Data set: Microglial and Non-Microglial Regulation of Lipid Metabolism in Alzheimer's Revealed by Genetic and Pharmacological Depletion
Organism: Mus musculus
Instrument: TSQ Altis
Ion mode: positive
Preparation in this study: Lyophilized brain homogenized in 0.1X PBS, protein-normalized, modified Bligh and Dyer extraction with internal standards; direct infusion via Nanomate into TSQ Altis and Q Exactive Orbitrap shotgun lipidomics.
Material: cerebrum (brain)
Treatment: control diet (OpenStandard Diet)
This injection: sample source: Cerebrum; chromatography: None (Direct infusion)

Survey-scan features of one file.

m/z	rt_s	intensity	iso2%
889.5	373	2.7e5	-
884.7	374	8.2e5	-
883.9	374	4.7e5	-
858.0	374	3.3e5	-
637.3	374	2.8e5	-
852.2	374	2.4e5	-
940.6	374	2.1e5	-
616.6	374	6.2e5	-
945.7	374	5.0e5	-
691.6	374	2.8e5	-
672.8	374	2.7e5	-
997.0	374	2.5e5	-
853.0	374	2.4e5	-
975.4	374	2.2e5	-
733.5	375	6.8e5	-
748.9	375	4.2e5	-
933.6	375	3.8e5	-
879.3	375	2.6e5	-
658.5	375	2.6e5	-
965.5	375	2.5e5	-
714.0	375	2.1e5	-
897.7	376	5.9e5	-
727.9	376	3.4e5	-
729.3	376	3.4e5	-
613.7	376	2.9e5	-
932.5	376	2.6e5	-
958.9	377	3.7e5	-
943.0	377	3.1e5	-
887.4	377	3.1e5	-
911.7	377	2.8e5	-
892.6	377	2.6e5	-
960.7	377	2.4e5	-
910.6	377	2.3e5	-
935.2	377	2.3e5	-
670.5	378	5.6e5	-
673.3	378	4.4e5	-
925.3	378	4.2e5	-
744.7	378	3.8e5	-
871.7	378	3.6e5	-
997.7	378	2.6e5	-
749.8	378	2.6e5	-
948.6	378	2.4e5	-
672.4	378	2.4e5	-
984.5	378	2.3e5	-
889.7	378	2.3e5	-
953.3	378	2.2e5	-
901.1	378	2.1e5	-
761.7	378	8.4e5	-
915.8	378	7.4e5	-
727.5	378	2.7e5	-
886.9	378	2.7e5	-
677.4	378	2.7e5	-
955.8	378	2.6e5	-
629.8	378	2.6e5	-
637.0	378	2.4e5	-
634.6	378	2.3e5	-
937.0	378	2.3e5	-
685.9	378	2.2e5	-
635.6	378	2.1e5	-
979.7	379	5.2e5	-
971.8	379	2.6e5	-
985.5	379	2.4e5	-
878.0	379	2.2e5	-
905.5	380	2.6e5	-
703.0	380	2.5e5	-
924.7	380	2.5e5	-
646.6	380	2.4e5	-
657.2	380	2.2e5	-
617.5	381	5.6e5	-
748.5	381	5.3e5	-
954.6	381	2.8e5	-
963.0	381	2.3e5	-
867.6	382	4.8e5	-
868.5	382	4.8e5	-
913.3	382	3.7e5	-
980.1	382	2.7e5	-
938.4	382	2.6e5	-
949.8	382	2.6e5	-
874.0	382	2.5e5	-
906.1	382	2.5e5	-
931.2	382	2.5e5	-
987.8	382	2.4e5	-
976.0	382	2.2e5	-
923.4	382	2.2e5	-
974.5	382	2.1e5	-
856.7	382	9.9e5	-
855.6	382	7.9e5	-
870.7	382	3.1e5	-
932.5	382	2.6e5	-
897.1	382	2.6e5	-
995.9	382	2.6e5	-
951.4	382	2.5e5	-
831.1	382	2.3e5	-
962.4	382	2.2e5	-
901.3	382	2.2e5	-
921.4	382	2.1e5	-
960.1	382	2.1e5	-
675.4	383	1.2e6	-
927.7	383	6.6e5	-
889.4	383	2.6e5	-
